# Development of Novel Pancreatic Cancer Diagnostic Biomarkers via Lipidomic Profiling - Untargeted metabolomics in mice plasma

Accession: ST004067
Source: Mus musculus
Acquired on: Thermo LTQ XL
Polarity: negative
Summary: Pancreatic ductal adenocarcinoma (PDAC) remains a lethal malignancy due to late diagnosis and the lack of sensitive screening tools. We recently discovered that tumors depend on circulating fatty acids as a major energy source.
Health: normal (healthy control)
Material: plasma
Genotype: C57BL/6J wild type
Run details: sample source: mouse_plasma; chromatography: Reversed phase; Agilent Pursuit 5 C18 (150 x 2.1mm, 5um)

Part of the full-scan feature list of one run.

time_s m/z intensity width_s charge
330 459.3 1.8e5 3 -
331 419.3 8.0e6 5 1
331 403.3 1.1e6 5 1
331 439.3 1.2e6 5 1
331 455.3 6.9e5 5 1
331 441.3 3.6e5 5 -
331 457.3 2.1e5 4 -
332 370.3 1.7e5 4 -
333 352.3 2.9e5 5 -
333 487.3 2.8e5 6 -
334 386.3 1.9e5 3 -
334 405.3 1.7e5 4 -
334 885.5 7.4e4 6 -
334 521.3 1.3e5 3 -
335 449.3 1.5e5 5 -
335 411.4 1.0e5 25 -
337 397.4 1.1e5 24 -
338 139.0 5.4e4 9 -
338 445.3 4.8e6 4 1
338 481.3 4.5e5 4 1
338 483.3 1.5e5 4 -
338 369.3 1.2e5 11 -
338 383.4 1.2e5 22 -
338 425.4 8.8e4 25 -
338 146.6 8.2e4 24 -
338 285.2 6.5e4 5 -
342 433.3 5.8e5 5 1
342 469.3 1.8e5 4 -
342 474.3 7.5e4 3 -
342 401.3 6.6e4 3 -
342 339.3 5.3e4 2 -
345 419.3 1.4e5 4 -
345 285.2 5.8e4 20 -
345 229.2 5.5e4 3 -
345 313.3 5.1e4 4 -
346 352.3 9.8e5 4 1
346 487.3 7.5e5 4 1
346 115.8 7.4e4 16 -
346 355.3 7.1e4 9 -
346 327.3 5.8e4 4 -
346 299.3 5.5e4 39 -
346 257.2 5.3e4 39 -
348 338.3 1.2e6 4 1
348 473.3 8.1e5 5 1
349 531.4 9.6e4 4 -
350 327.3 4.6e4 12 -
351 439.4 6.2e4 20 -
351 313.3 4.7e4 19 -
356 533.3 6.7e4 4 -
356 719.6 2.0e5 5 1
356 398.3 1.1e5 5 -
356 778.6 4.8e4 2 -
357 139.0 4.9e4 19 -
358 729.6 1.7e5 6 1
358 113.0 2.0e5 40 -
358 699.6 1.0e5 5 1
358 249.0 6.0e4 21 -
358 243.2 4.4e4 33 -
358 181.0 4.2e4 12 -
363 501.3 2.1e5 5 1
363 366.3 2.1e5 5 1
363 370.3 6.8e4 4 -
364 415.3 5.4e4 3 -
364 643.6 2.1e5 6 1
364 653.6 1.8e5 6 1
366 467.3 7.1e4 15 -
367 285.2 4.4e4 19 -
368 398.3 2.0e5 5 1
368 533.3 1.2e5 5 -
368 173.1 4.5e4 32 -
368 146.6 3.6e4 2 -
369 380.4 4.3e5 7 1
369 515.4 3.1e5 6 1
371 414.3 2.2e5 5 1
371 549.3 1.5e5 5 1
371 370.3 7.5e4 5 -
371 745.5 6.5e4 6 -
376 501.3 1.6e5 5 1
376 366.3 1.6e5 5 1
378 473.4 5.1e4 4 -
378 341.3 2.4e4 5 -
379 146.6 3.6e4 9 -
379 201.1 3.0e4 7 -
379 439.4 2.9e4 6 -
382 824.5 4.1e4 6 -
384 115.8 3.3e4 9 -
386 515.4 8.9e5 5 1
387 380.4 1.1e6 5 1
387 138.0 2.8e4 30 -
389 800.5 6.4e4 7 1
389 744.6 5.4e4 5 -
389 383.4 2.4e4 4 -
392 239.1 2.9e4 56 -
392 201.1 2.0e4 6 -
393 229.2 2.5e4 16 -
394 850.6 3.0e4 6 -
394 243.2 2.3e4 19 -
394 257.2 2.3e4 17 -
394 285.2 2.2e4 14 -
395 187.1 2.2e4 5 -
400 826.6 5.2e4 6 1
401 250.1 7.8e4 70 -
401 193.0 4.5e4 15 -
401 423.3 2.6e4 3 -
401 201.0 2.2e4 10 -
402 173.0 2.2e5 34 -
402 160.9 3.3e4 15 -
402 115.8 3.3e4 13 -
402 115.8 2.5e4 17 -
402 299.3 2.4e4 17 -
402 271.2 2.3e4 16 -
403 213.0 2.1e4 13 -
405 747.6 1.0e5 6 1
405 171.0 1.6e4 29 -
410 103.0 1.5e5 19 -
410 187.0 1.2e5 13 -
410 111.0 6.0e4 19 -
410 207.0 3.5e4 14 -
411 850.6 5.5e4 8 1
411 513.3 3.2e4 4 -
411 539.3 2.0e4 4 -
411 425.4 1.7e4 3 -
411 175.0 6.5e4 23 -
412 762.5 4.4e4 6 1
416 356.3 2.8e4 5 -
416 582.5 9.2e4 6 1
416 93.8 1.3e4 8 -
419 826.6 6.6e4 8 1
419 197.0 1.1e4 12 -
421 738.5 2.1e4 5 -
425 804.6 1.0e4 5 -
425 437.3 9.7e3 3 -
428 802.6 7.5e4 12 1
428 764.5 1.4e4 4 -
429 714.5 1.6e4 4 -
429 271.2 1.0e4 6 -
432 451.3 1.5e4 3 -
433 115.8 1.9e4 6 -
434 187.0 1.2e5 6 -
434 175.0 8.5e4 7 -
434 207.0 4.1e4 6 -
437 193.0 7.3e4 3 -
437 160.9 5.6e4 3 -
439 111.0 6.3e4 8 -
441 113.0 3.4e5 7 -
441 496.3 1.8e5 8 -
441 521.3 1.5e5 7 -
441 271.2 1.1e5 10 -
441 243.2 1.0e5 11 -
441 411.4 1.0e5 5 -
441 229.2 9.9e4 12 -
441 383.4 9.4e4 10 -
443 355.3 9.9e4 10 -
444 469.3 6.2e5 7 1
444 722.5 4.7e5 5 1
444 115.7 1.1e5 7 -
444 439.4 1.0e5 10 -
444 115.7 1.4e5 7 -
444 146.5 1.2e5 8 -
444 77.5 9.8e4 3 -
444 93.7 9.3e4 4 -
444 77.5 9.3e4 4 -
445 495.3 6.2e5 8 -
445 515.4 1.5e5 6 -
445 299.3 1.4e5 10 -
445 257.2 1.2e5 11 -
445 313.3 1.2e5 10 -
445 285.2 1.2e5 10 -
445 327.3 1.2e5 10 -
445 341.3 1.1e5 10 -
445 453.4 1.0e5 9 -
445 115.7 1.0e5 3 -
445 369.3 8.8e4 9 -
447 173.0 4.2e5 10 -
447 193.0 7.9e4 4 -
447 111.0 7.9e4 7 -
455 187.1 2.4e4 6 -
456 173.1 3.7e4 12 -
456 669.6 2.1e4 9 -
456 816.6 3.4e4 5 -
457 138.0 2.5e4 14 -
460 778.6 4.5e4 5 -
462 250.1 8.0e4 158 -
467 804.6 7.7e4 11 1
468 251.1 1.1e4 6 -
469 103.0 1.6e5 32 -
471 115.7 2.0e4 23 -
473 610.5 1.3e4 3 -
475 572.4 2.1e4 6 -
477 854.6 4.6e4 10 1
477 495.3 3.4e4 15 -
477 766.5 3.0e4 5 -
479 193.0 1.5e4 4 -
480 145.0 1.6e4 7 -
481 160.9 1.7e4 7 -
490 187.0 1.3e5 35 -
490 175.0 9.4e4 8 -
490 830.6 8.2e4 21 1
490 207.0 4.4e4 7 -
492 193.0 3.5e4 8 -
